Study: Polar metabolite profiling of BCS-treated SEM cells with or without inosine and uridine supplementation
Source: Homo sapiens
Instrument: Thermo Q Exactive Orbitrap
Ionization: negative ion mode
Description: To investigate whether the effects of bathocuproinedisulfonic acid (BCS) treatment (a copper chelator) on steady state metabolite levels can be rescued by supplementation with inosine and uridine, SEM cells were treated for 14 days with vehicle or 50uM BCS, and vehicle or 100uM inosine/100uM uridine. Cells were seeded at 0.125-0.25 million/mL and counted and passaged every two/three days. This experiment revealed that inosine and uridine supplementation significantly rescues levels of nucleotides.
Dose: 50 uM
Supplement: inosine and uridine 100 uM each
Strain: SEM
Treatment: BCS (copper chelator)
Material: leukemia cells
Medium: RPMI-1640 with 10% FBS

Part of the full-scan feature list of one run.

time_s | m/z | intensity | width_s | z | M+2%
437 | 139.024 | 1.9e5 | 17 | - | -
437 | 497.024 | 1.7e5 | 8 | - | -
437 | 192.041 | 1.5e5 | 15 | - | -
437 | 115.041 | 1.3e5 | 16 | - | -
437 | 363.093 | 1.3e5 | 12 | - | -
437 | 416.947 | 1.2e5 | 12 | - | -
437 | 115.078 | 1.1e5 | 10 | - | -
437 | 109.042 | 1.0e5 | 15 | - | -
437 | 193.036 | 1.0e5 | 7 | - | -
438 | 380.052 | 6.5e5 | 27 | - | -
438 | 322.047 | 3.8e5 | 17 | - | -
438 | 116.984 | 2.6e5 | 13 | - | -
438 | 318.036 | 2.4e5 | 20 | - | -
438 | 437.074 | 2.3e5 | 17 | - | -
438 | 363.074 | 1.5e5 | 19 | - | -
438 | 340.203 | 1.5e5 | 21 | - | -
438 | 170.995 | 1.4e5 | 12 | - | -
438 | 85.010 | 1.3e5 | 12 | - | -
438 | 157.088 | 1.1e5 | 12 | - | -
438 | 257.031 | 9.6e4 | 7 | - | -
439 | 145.063 | 4.4e5 | 8 | - | -
439 | 352.069 | 2.2e5 | 14 | - | -
439 | 340.060 | 1.7e5 | 23 | - | -
439 | 239.004 | 1.5e5 | 28 | - | -
439 | 315.057 | 1.2e5 | 12 | - | -
439 | 494.082 | 1.1e5 | 12 | - | -
439 | 317.068 | 9.1e4 | 10 | - | -
440 | 421.043 | 3.2e5 | 16 | - | -
440 | 331.028 | 2.4e5 | 17 | - | -
440 | 367.973 | 1.8e5 | 35 | - | -
440 | 220.984 | 1.4e5 | 5 | - | -
441 | 333.027 | 4.6e5 | 20 | - | -
441 | 288.041 | 4.0e5 | 16 | - | -
441 | 318.096 | 3.4e5 | 17 | - | -
441 | 166.055 | 3.1e5 | 37 | - | -
441 | 285.025 | 2.5e5 | 20 | - | -
441 | 348.046 | 1.9e5 | 13 | - | -
441 | 167.990 | 1.6e5 | 25 | - | -
441 | 81.046 | 1.6e5 | 27 | - | -
441 | 96.960 | 1.1e5 | 10 | - | -
441 | 156.031 | 1.1e5 | 10 | - | -
441 | 377.072 | 1.0e5 | 9 | - | -
441 | 274.002 | 1.0e5 | 12 | - | -
443 | 289.037 | 1.5e6 | 17 | 1 | -
443 | 367.033 | 2.4e5 | 27 | - | -
443 | 165.020 | 1.7e5 | 10 | - | -
444 | 145.006 | 8.4e5 | 12 | - | -
444 | 378.048 | 3.7e5 | 21 | - | -
444 | 393.981 | 1.2e5 | 10 | - | -
445 | 171.008 | 6.1e5 | 13 | - | -
445 | 316.036 | 5.5e5 | 20 | - | -
445 | 375.998 | 3.8e5 | 27 | - | -
445 | 373.078 | 2.5e5 | 28 | - | -
445 | 256.096 | 1.4e5 | 16 | - | -
445 | 465.069 | 1.2e5 | 21 | - | -
445 | 427.958 | 1.0e5 | 16 | - | -
445 | 223.046 | 9.9e4 | 7 | - | -
446 | 379.032 | 1.0e6 | 20 | 1 | -
446 | 344.031 | 6.2e5 | 18 | - | -
446 | 253.057 | 2.8e5 | 31 | - | -
446 | 72.993 | 2.3e5 | 5 | - | -
446 | 402.117 | 2.3e5 | 15 | - | -
446 | 439.090 | 1.9e5 | 23 | - | -
446 | 440.085 | 1.9e5 | 22 | - | -
446 | 332.031 | 1.5e5 | 18 | - | -
446 | 212.998 | 1.3e5 | 16 | - | -
447 | 393.048 | 4.0e5 | 18 | - | -
447 | 308.099 | 3.7e5 | 16 | - | -
447 | 305.032 | 2.1e5 | 27 | - | -
447 | 204.970 | 1.7e5 | 12 | - | -
447 | 422.003 | 1.5e5 | 28 | - | -
447 | 410.047 | 1.5e5 | 9 | - | -
448 | 378.036 | 3.9e5 | 15 | - | -
448 | 305.015 | 3.2e5 | 23 | - | -
448 | 264.072 | 1.5e5 | 16 | - | -
449 | 145.063 | 1.5e6 | 3 | - | -
449 | 439.148 | 8.5e5 | 13 | - | -
449 | 361.022 | 3.5e5 | 20 | - | -
449 | 397.043 | 2.5e5 | 14 | - | -
449 | 244.046 | 1.9e5 | 8 | - | -
449 | 411.095 | 1.3e5 | 10 | - | -
451 | 202.974 | 4.4e5 | 15 | - | -
451 | 351.074 | 2.1e5 | 10 | - | -
451 | 162.014 | 1.6e5 | 17 | - | -
452 | 409.043 | 1.1e6 | 14 | - | -
452 | 130.052 | 1.0e6 | 24 | - | -
452 | 346.046 | 4.7e5 | 18 | - | -
452 | 379.069 | 4.5e5 | 15 | - | -
452 | 331.555 | 3.3e5 | 8 | - | -
452 | 291.053 | 3.0e5 | 7 | - | -
452 | 408.046 | 2.7e5 | 29 | - | -
452 | 232.984 | 1.6e5 | 8 | - | -
452 | 267.072 | 1.6e5 | 23 | - | -
453 | 467.085 | 2.9e5 | 17 | - | -
453 | 390.048 | 2.7e5 | 15 | - | -
453 | 72.993 | 2.6e5 | 14 | - | -
453 | 299.021 | 2.6e5 | 15 | - | -
453 | 214.013 | 2.4e5 | 9 | - | -
453 | 546.957 | 1.9e5 | 14 | - | -
454 | 318.051 | 5.0e5 | 29 | - | -
